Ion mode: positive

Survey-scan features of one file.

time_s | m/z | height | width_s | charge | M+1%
445 | 119.049 | 3.3e5 | 12 | - | -
445 | 173.081 | 2.3e5 | 15 | - | -
445 | 606.147 | 2.1e5 | 13 | - | -
445 | 616.173 | 1.9e5 | 12 | - | -
445 | 144.096 | 1.7e5 | 15 | - | -
445 | 142.096 | 1.1e5 | 10 | - | -
445 | 233.135 | 9.7e4 | 10 | - | -
445 | 354.129 | 9.4e4 | 10 | - | -
445 | 356.120 | 9.4e4 | 10 | - | -
445 | 203.122 | 7.4e4 | 27 | - | -
445 | 470.130 | 7.0e4 | 34 | - | -
445 | 129.092 | 6.8e4 | 12 | - | -
445 | 588.137 | 6.4e4 | 9 | - | -
445 | 526.120 | 6.2e4 | 13 | - | -
445 | 223.108 | 6.0e4 | 13 | - | -
445 | 230.066 | 5.7e4 | 31 | - | -
445 | 570.168 | 5.4e4 | 7 | - | -
445 | 190.102 | 5.1e4 | 9 | - | -
447 | 127.076 | 4.5e5 | 12 | - | -
447 | 122.081 | 2.8e5 | 12 | - | -
447 | 425.092 | 1.2e5 | 46 | - | -
447 | 194.113 | 1.0e5 | 13 | - | -
447 | 343.233 | 6.4e4 | 18 | - | -
447 | 91.054 | 6.1e4 | 15 | - | -
447 | 183.078 | 5.6e4 | 12 | - | -
448 | 275.087 | 4.5e5 | 25 | 1 | 12
448 | 384.153 | 4.3e5 | 22 | 1 | 11
448 | 156.074 | 2.7e5 | 12 | - | -
448 | 453.173 | 9.6e4 | 12 | - | -
448 | 322.132 | 9.6e4 | 16 | - | -
448 | 182.073 | 9.4e4 | 12 | - | -
448 | 390.121 | 9.0e4 | 27 | - | -
448 | 118.065 | 6.2e4 | 16 | - | -
448 | 72.044 | 4.8e4 | 33 | - | -
450 | 171.077 | 3.9e5 | 13 | - | -
450 | 366.096 | 2.1e5 | 15 | - | -
450 | 786.163 | 1.9e5 | 13 | 1 | 37
450 | 138.076 | 1.7e5 | 39 | - | -
450 | 451.136 | 1.1e5 | 19 | - | -
450 | 263.061 | 6.2e4 | 12 | - | -
450 | 199.108 | 5.1e4 | 9 | - | -
450 | 412.108 | 4.4e4 | 9 | - | -
451 | 153.066 | 1.1e5 | 18 | - | -
451 | 275.074 | 9.4e4 | 16 | - | -
451 | 239.064 | 8.0e4 | 12 | - | -
451 | 326.084 | 7.4e4 | 18 | - | -
451 | 137.071 | 6.5e4 | 21 | - | -
451 | 130.086 | 6.2e4 | 46 | - | -
451 | 207.124 | 5.8e4 | 55 | - | -
451 | 288.202 | 5.3e4 | 16 | - | -
451 | 547.127 | 5.0e4 | 7 | - | -
451 | 499.067 | 4.9e4 | 19 | - | -
451 | 192.038 | 4.2e4 | 13 | - | -
453 | 399.146 | 4.1e5 | 21 | - | -
453 | 115.039 | 2.7e5 | 22 | - | -
453 | 227.055 | 1.2e5 | 19 | - | -
453 | 119.081 | 1.1e5 | 40 | - | -
453 | 232.093 | 9.6e4 | 22 | - | -
453 | 150.128 | 8.4e4 | 67 | - | -
453 | 301.032 | 6.3e4 | 24 | - | -
453 | 170.081 | 5.4e4 | 16 | - | -
453 | 103.039 | 4.9e4 | 19 | - | -
454 | 382.134 | 4.6e5 | 19 | 1 | 19
454 | 389.118 | 3.6e5 | 25 | - | -
454 | 197.045 | 1.1e5 | 22 | - | -
454 | 289.072 | 6.9e4 | 25 | - | -
454 | 261.108 | 6.8e4 | 55 | - | -
454 | 142.086 | 6.3e4 | 54 | - | -
454 | 344.058 | 6.0e4 | 13 | - | -
454 | 186.076 | 4.7e4 | 17 | - | -
454 | 162.120 | 4.7e4 | 10 | - | -
454 | 301.053 | 4.4e4 | 13 | - | -
456 | 148.097 | 1.7e5 | 12 | - | -
456 | 367.049 | 1.2e5 | 27 | - | -
456 | 319.063 | 1.2e5 | 33 | - | -
456 | 164.143 | 7.3e4 | 49 | - | -
456 | 199.071 | 5.7e4 | 21 | - | -
456 | 188.092 | 5.4e4 | 19 | - | -
456 | 304.150 | 4.8e4 | 21 | - | -
457 | 308.133 | 3.1e5 | 24 | 1 | 12
457 | 205.191 | 1.9e5 | 94 | - | -
457 | 160.097 | 7.0e4 | 52 | - | -
457 | 269.076 | 6.6e4 | 17 | - | -
457 | 514.078 | 5.1e4 | 10 | - | -
457 | 492.096 | 4.7e4 | 13 | - | -
457 | 101.023 | 4.3e4 | 15 | - | -
459 | 322.076 | 1.1e5 | 24 | - | -
459 | 252.009 | 1.1e5 | 26 | - | -
459 | 209.049 | 9.5e4 | 23 | - | -
459 | 486.063 | 8.0e4 | 36 | - | -
459 | 500.082 | 4.6e4 | 15 | - | -
459 | 389.031 | 4.5e4 | 16 | - | -
460 | 246.001 | 5.0e5 | 26 | - | -
460 | 351.103 | 1.2e5 | 15 | - | -
460 | 280.136 | 7.1e4 | 23 | - | -
460 | 333.092 | 5.0e4 | 9 | - | -
460 | 208.093 | 4.8e4 | 11 | - | -
462 | 204.098 | 1.9e5 | 17 | - | -
462 | 177.062 | 1.5e5 | 12 | - | -
462 | 119.034 | 8.1e4 | 26 | - | -
462 | 191.102 | 7.4e4 | 14 | - | -
462 | 291.082 | 4.7e4 | 23 | - | -
463 | 323.108 | 3.2e5 | 24 | 1 | 17
463 | 464.081 | 2.3e5 | 39 | 1 | 18
463 | 459.126 | 2.0e5 | 42 | 1 | 14
463 | 377.088 | 1.0e5 | 72 | - | -
463 | 386.168 | 7.1e4 | 29 | - | -
463 | 302.136 | 5.3e4 | 15 | - | -
463 | 235.129 | 5.0e4 | 12 | - | -
463 | 210.112 | 4.7e4 | 14 | - | -
465 | 144.029 | 5.3e5 | 23 | - | -
465 | 253.103 | 3.0e5 | 24 | - | -
465 | 325.123 | 2.3e5 | 20 | - | -
465 | 331.137 | 2.0e5 | 18 | - | -
465 | 191.038 | 1.6e5 | 27 | 1 | 24
465 | 537.079 | 9.7e4 | 20 | - | -
465 | 380.154 | 7.9e4 | 18 | - | -
465 | 201.039 | 6.6e4 | 15 | - | -
465 | 440.119 | 4.9e4 | 52 | - | -
465 | 125.090 | 4.5e4 | 49 | - | -
465 | 247.999 | 4.3e4 | 12 | - | -
465 | 302.086 | 4.1e4 | 11 | - | -
466 | 164.067 | 8.6e4 | 37 | - | -
466 | 388.067 | 5.0e4 | 28 | - | -
466 | 458.129 | 4.6e4 | 21 | - | -
466 | 123.100 | 4.3e4 | 25 | - | -
468 | 277.089 | 2.9e5 | 31 | - | -
468 | 261.083 | 2.8e5 | 14 | - | -
468 | 272.133 | 8.8e4 | 14 | - | -
468 | 247.057 | 5.4e4 | 14 | - | -
469 | 354.128 | 2.8e5 | 17 | 1 | 18
469 | 294.132 | 2.8e5 | 14 | - | -
469 | 364.156 | 2.6e5 | 17 | - | -
469 | 296.148 | 1.8e5 | 12 | - | -
469 | 290.134 | 1.7e5 | 12 | - | -
469 | 236.064 | 1.6e5 | 14 | - | -
469 | 402.075 | 9.4e4 | 14 | - | -
469 | 274.187 | 7.2e4 | 20 | - | -
469 | 167.082 | 5.1e4 | 17 | - | -
469 | 291.129 | 5.1e4 | 6 | - | -
469 | 147.092 | 4.6e4 | 43 | - | -
469 | 417.208 | 4.6e4 | 9 | - | -
471 | 218.113 | 3.6e5 | 14 | - | -
471 | 276.118 | 2.0e5 | 15 | - | -
471 | 367.084 | 1.7e5 | 11 | - | -
471 | 190.082 | 1.6e5 | 17 | - | -
471 | 230.113 | 1.5e5 | 23 | - | -
471 | 136.112 | 1.2e5 | 58 | - | -
471 | 250.987 | 6.4e4 | 58 | - | -
471 | 228.123 | 4.8e4 | 24 | - | -
471 | 329.122 | 4.8e4 | 20 | - | -
471 | 423.105 | 4.6e4 | 25 | - | -
471 | 319.113 | 4.2e4 | 14 | - | -
472 | 211.011 | 2.1e5 | 15 | - | -
472 | 213.123 | 2.0e5 | 57 | - | -
472 | 146.165 | 5.6e4 | 46 | - | -
472 | 147.055 | 5.2e4 | 43 | - | -
472 | 392.059 | 4.4e4 | 31 | - | -
474 | 201.087 | 4.2e5 | 14 | 1 | 11
474 | 385.128 | 2.4e5 | 15 | - | -
474 | 117.068 | 2.0e5 | 6 | - | -
474 | 322.124 | 1.2e5 | 15 | - | -
474 | 257.026 | 8.5e4 | 25 | - | -
474 | 236.014 | 8.3e4 | 22 | - | -
474 | 123.040 | 7.5e4 | 54 | - | -
474 | 183.076 | 6.3e4 | 18 | - | -
474 | 457.119 | 4.9e4 | 11 | - | -
475 | 378.113 | 4.0e5 | 18 | 1 | 14
475 | 116.067 | 2.1e5 | 24 | - | -
475 | 106.086 | 1.5e5 | 21 | - | -
475 | 387.122 | 1.4e5 | 14 | - | -
475 | 463.086 | 8.7e4 | 54 | - | -
475 | 488.141 | 8.0e4 | 17 | - | -
475 | 178.159 | 6.8e4 | 54 | - | -
475 | 222.043 | 5.5e4 | 23 | - | -
475 | 175.090 | 5.0e4 | 37 | - | -
475 | 112.087 | 4.6e4 | 15 | - | -
475 | 290.123 | 4.2e4 | 36 | - | -
477 | 252.107 | 3.9e5 | 61 | 1 | 13
477 | 350.101 | 1.0e5 | 10 | - | -
477 | 344.115 | 7.8e4 | 13 | - | -
477 | 379.098 | 7.8e4 | 37 | - | -
477 | 175.035 | 5.7e4 | 15 | - | -
478 | 230.186 | 1.6e5 | 30 | - | -
478 | 224.128 | 1.6e5 | 111 | - | -
478 | 338.101 | 1.2e5 | 13 | - | -
478 | 163.108 | 1.1e5 | 16 | - | -
478 | 161.056 | 7.4e4 | 31 | - | -
478 | 377.118 | 6.2e4 | 28 | - | -
478 | 166.045 | 5.6e4 | 9 | - | -
480 | 198.089 | 7.9e4 | 13 | - | -
480 | 255.008 | 6.5e4 | 34 | - | -
480 | 368.098 | 6.2e4 | 40 | - | -
480 | 223.100 | 5.7e4 | 25 | - | -
480 | 146.081 | 5.3e4 | 25 | - | -
480 | 193.083 | 4.6e4 | 12 | - | -
480 | 150.027 | 4.3e4 | 16 | - | -
481 | 117.068 | 2.0e5 | 7 | - | -
483 | 74.023 | 1.8e5 | 13 | - | -
483 | 173.066 | 1.4e5 | 13 | - | -
483 | 167.052 | 1.2e5 | 10 | - | -
483 | 116.103 | 1.2e5 | 22 | - | -
483 | 116.038 | 1.1e5 | 13 | - | -
483 | 188.035 | 1.0e5 | 13 | - | -
483 | 312.996 | 9.2e4 | 18 | - | -
483 | 158.092 | 6.9e4 | 19 | - | -
483 | 156.991 | 5.4e4 | 37 | - | -
483 | 126.066 | 4.4e4 | 19 | - | -
484 | 245.126 | 2.3e5 | 19 | - | -
484 | 116.067 | 1.9e5 | 24 | - | -
484 | 74.096 | 1.8e5 | 112 | - | -
484 | 116.076 | 1.7e5 | 9 | - | -
484 | 77.027 | 1.7e5 | 15 | - | -
484 | 130.159 | 1.3e5 | 55 | - | -
484 | 116.067 | 1.3e5 | 9 | - | -
484 | 592.994 | 1.3e5 | 9 | - | -
484 | 171.070 | 1.0e5 | 12 | - | -
484 | 218.987 | 9.0e4 | 16 | - | -
484 | 244.129 | 7.4e4 | 19 | - | -
484 | 306.129 | 7.1e4 | 21 | - | -
484 | 153.040 | 7.0e4 | 9 | - | -
484 | 383.153 | 6.6e4 | 10 | - | -
484 | 156.039 | 6.6e4 | 12 | - | -
484 | 75.026 | 6.4e4 | 12 | - | -
484 | 287.087 | 5.7e4 | 7 | - | -
484 | 228.232 | 5.4e4 | 55 | - | -
484 | 449.337 | 5.4e4 | 15 | - | -
484 | 231.144 | 5.4e4 | 19 | - | -
484 | 271.151 | 4.9e4 | 12 | - | -
484 | 231.124 | 4.8e4 | 15 | - | -
486 | 442.977 | 3.7e5 | 15 | 1 | 19
486 | 158.154 | 2.4e5 | 103 | - | -
486 | 178.123 | 2.1e5 | 49 | - | -
486 | 117.068 | 1.7e5 | 6 | - | -
486 | 575.967 | 8.3e4 | 12 | - | -
486 | 78.036 | 7.7e4 | 12 | - | -
486 | 393.290 | 7.3e4 | 36 | - | -
486 | 377.140 | 7.1e4 | 7 | - | -
486 | 212.104 | 6.6e4 | 13 | - | -
486 | 138.091 | 6.1e4 | 118 | - | -
486 | 401.950 | 6.0e4 | 13 | - | -
486 | 177.160 | 5.7e4 | 34 | - | -
486 | 107.065 | 5.7e4 | 9 | - | -
486 | 418.977 | 5.1e4 | 10 | - | -
487 | 279.046 | 1.3e5 | 15 | - | -
487 | 172.075 | 1.1e5 | 15 | - | -
487 | 229.043 | 1.0e5 | 18 | - | -
487 | 832.112 | 5.4e4 | 12 | - | -
487 | 228.099 | 4.5e4 | 12 | - | -
487 | 249.121 | 4.3e4 | 18 | - | -
487 | 156.077 | 4.3e4 | 13 | - | -
489 | 225.048 | 8.2e4 | 10 | - | -
489 | 217.107 | 6.8e4 | 178 | - | -
489 | 406.131 | 6.5e4 | 9 | - | -
489 | 301.053 | 5.7e4 | 24 | - | -
489 | 144.096 | 5.5e4 | 10 | - | -
489 | 373.123 | 4.2e4 | 10 | - | -
489 | 423.182 | 4.2e4 | 25 | - | -
490 | 361.208 | 1.2e5 | 15 | - | -
490 | 168.077 | 1.1e5 | 19 | - | -
490 | 177.088 | 9.6e4 | 13 | - | -
490 | 156.074 | 9.3e4 | 12 | - | -
490 | 362.071 | 7.5e4 | 33 | - | -
490 | 361.123 | 5.7e4 | 46 | - | -
490 | 409.125 | 5.7e4 | 16 | - | -
490 | 163.075 | 4.8e4 | 51 | - | -
492 | 376.084 | 4.5e5 | 55 | - | -
492 | 167.045 | 4.3e5 | 12 | - | -
492 | 137.035 | 3.0e5 | 12 | - | -
492 | 236.150 | 1.5e5 | 13 | - | -
492 | 216.050 | 1.2e5 | 16 | - | -
492 | 138.079 | 9.3e4 | 10 | - | -
492 | 280.115 | 6.6e4 | 9 | - | -
492 | 255.107 | 6.6e4 | 16 | - | -
492 | 331.044 | 6.2e4 | 7 | - | -
492 | 336.072 | 6.1e4 | 9 | - | -
492 | 224.113 | 5.9e4 | 9 | - | -
492 | 208.154 | 4.6e4 | 42 | - | -
493 | 472.168 | 1.3e5 | 12 | - | -
493 | 347.088 | 7.8e4 | 6 | - | -
493 | 789.617 | 7.6e4 | 28 | - | -
493 | 256.092 | 5.5e4 | 13 | - | -
493 | 265.080 | 5.0e4 | 12 | - | -
493 | 219.074 | 4.8e4 | 7 | - | -
493 | 732.552 | 4.7e4 | 7 | - | -
493 | 325.092 | 4.6e4 | 9 | - | -
495 | 414.104 | 1.7e5 | 24 | - | -
495 | 462.141 | 1.1e5 | 12 | - | -
495 | 213.094 | 1.0e5 | 16 | - | -
495 | 326.125 | 8.7e4 | 18 | - | -
495 | 167.034 | 4.7e4 | 60 | - | -
496 | 344.090 | 2.5e5 | 12 | - | -
496 | 336.092 | 2.1e5 | 19 | - | -
496 | 326.088 | 1.7e5 | 13 | - | -
496 | 438.158 | 1.1e5 | 6 | - | -
496 | 163.071 | 1.1e5 | 32 | - | -
496 | 386.109 | 9.9e4 | 13 | - | -
496 | 259.092 | 7.1e4 | 19 | - | -
496 | 292.066 | 7.0e4 | 22 | - | -
496 | 279.118 | 6.9e4 | 21 | - | -
496 | 189.039 | 5.8e4 | 16 | - | -
496 | 428.131 | 5.6e4 | 7 | - | -
496 | 213.016 | 5.6e4 | 7 | - | -
496 | 476.087 | 5.0e4 | 9 | - | -
498 | 144.029 | 5.1e5 | 28 | - | -
498 | 143.045 | 5.0e5 | 37 | - | -
498 | 203.103 | 4.9e5 | 21 | - | -
498 | 162.040 | 4.7e5 | 25 | - | -
498 | 275.087 | 3.8e5 | 25 | - | -
498 | 413.062 | 3.5e5 | 13 | - | -
498 | 400.125 | 3.3e5 | 25 | 1 | 17
498 | 214.071 | 3.0e5 | 13 | - | -
498 | 245.113 | 2.7e5 | 25 | - | -
498 | 232.081 | 2.6e5 | 31 | - | -
498 | 305.110 | 2.5e5 | 12 | - | -
498 | 178.071 | 2.2e5 | 13 | - | -
498 | 279.071 | 2.2e5 | 15 | - | -
498 | 248.076 | 2.2e5 | 27 | - | -
498 | 294.081 | 2.1e5 | 28 | - | -
498 | 186.076 | 2.0e5 | 13 | - | -
498 | 441.118 | 1.9e5 | 18 | - | -
498 | 263.057 | 1.8e5 | 13 | - | -
498 | 366.139 | 1.8e5 | 35 | - | -
498 | 366.116 | 1.7e5 | 25 | - | -
498 | 256.263 | 1.7e5 | 26 | - | -
498 | 244.081 | 1.5e5 | 25 | - | -
498 | 321.092 | 1.4e5 | 25 | - | -
498 | 212.105 | 1.4e5 | 18 | - | -
498 | 284.294 | 1.4e5 | 26 | - | -
498 | 224.076 | 1.4e5 | 34 | - | -
498 | 191.038 | 1.3e5 | 29 | - | -
498 | 411.104 | 1.3e5 | 15 | - | -
498 | 382.115 | 1.3e5 | 13 | - | -
498 | 202.071 | 1.2e5 | 25 | - | -
498 | 280.070 | 1.2e5 | 13 | - | -
498 | 209.049 | 1.2e5 | 25 | - | -
498 | 410.129 | 1.1e5 | 29 | - | -
498 | 340.104 | 1.0e5 | 10 | - | -
498 | 147.076 | 9.9e4 | 24 | - | -
498 | 119.034 | 9.3e4 | 21 | - | -
498 | 488.070 | 9.3e4 | 9 | - | -
498 | 217.070 | 8.8e4 | 24 | - | -
498 | 412.066 | 8.7e4 | 10 | - | -
498 | 407.039 | 8.2e4 | 7 | - | -
498 | 378.083 | 7.8e4 | 13 | - | -
498 | 155.010 | 7.8e4 | 9 | - | -
498 | 228.123 | 7.8e4 | 22 | - | -
498 | 334.982 | 7.5e4 | 12 | - | -
498 | 410.041 | 7.2e4 | 10 | - | -
498 | 231.061 | 6.9e4 | 31 | - | -
498 | 273.108 | 5.9e4 | 9 | - | -
498 | 328.104 | 5.2e4 | 9 | - | -
498 | 414.996 | 4.7e4 | 7 | - | -
499 | 391.080 | 4.7e5 | 12 | 1 | 13
499 | 281.067 | 4.7e5 | 13 | - | -
499 | 332.063 | 4.2e5 | 13 | - | -
499 | 442.116 | 3.5e5 | 13 | - | -
499 | 227.102 | 3.4e5 | 22 | - | -
499 | 98.984 | 3.2e5 | 12 | - | -
499 | 276.071 | 1.8e5 | 27 | - | -
499 | 438.101 | 1.3e5 | 15 | - | -
499 | 472.239 | 1.3e5 | 15 | - | -
499 | 216.086 | 1.2e5 | 25 | - | -
499 | 239.066 | 1.2e5 | 13 | - | -
499 | 390.083 | 1.2e5 | 12 | - | -
499 | 458.076 | 1.1e5 | 9 | - | -
499 | 285.013 | 9.6e4 | 13 | - | -
499 | 399.128 | 9.3e4 | 19 | - | -
499 | 356.118 | 9.1e4 | 16 | - | -
499 | 160.061 | 8.9e4 | 21 | - | -
499 | 140.071 | 8.8e4 | 16 | - | -
499 | 463.032 | 8.5e4 | 10 | - | -
499 | 408.106 | 8.0e4 | 6 | - | -
499 | 175.024 | 7.6e4 | 12 | - | -
499 | 129.035 | 7.5e4 | 9 | - | -
499 | 93.021 | 7.2e4 | 65 | - | -
499 | 369.094 | 7.1e4 | 13 | - | -
499 | 212.178 | 7.1e4 | 30 | - | -
499 | 235.080 | 7.0e4 | 31 | - | -
499 | 463.046 | 6.4e4 | 7 | - | -
499 | 222.061 | 6.3e4 | 15 | - | -
499 | 187.041 | 6.2e4 | 10 | - | -
499 | 240.142 | 6.0e4 | 16 | - | -
499 | 335.084 | 6.0e4 | 6 | - | -
499 | 313.175 | 5.9e4 | 31 | - | -
499 | 393.100 | 5.9e4 | 7 | - | -
499 | 217.051 | 5.7e4 | 9 | - | -
499 | 339.120 | 5.5e4 | 9 | - | -
499 | 142.050 | 5.4e4 | 21 | - | -
499 | 319.124 | 5.3e4 | 12 | - | -
499 | 197.045 | 5.3e4 | 10 | - | -
501 | 319.009 | 3.8e5 | 13 | - | -
501 | 337.019 | 2.7e5 | 13 | - | -
501 | 295.050 | 2.4e5 | 13 | - | -
501 | 349.087 | 1.9e5 | 22 | - | -
501 | 235.062 | 1.4e5 | 15 | - | -
501 | 242.087 | 8.0e4 | 7 | - | -
501 | 352.055 | 7.7e4 | 12 | - | -
501 | 306.081 | 6.2e4 | 16 | - | -
501 | 154.071 | 6.2e4 | 6 | - | -
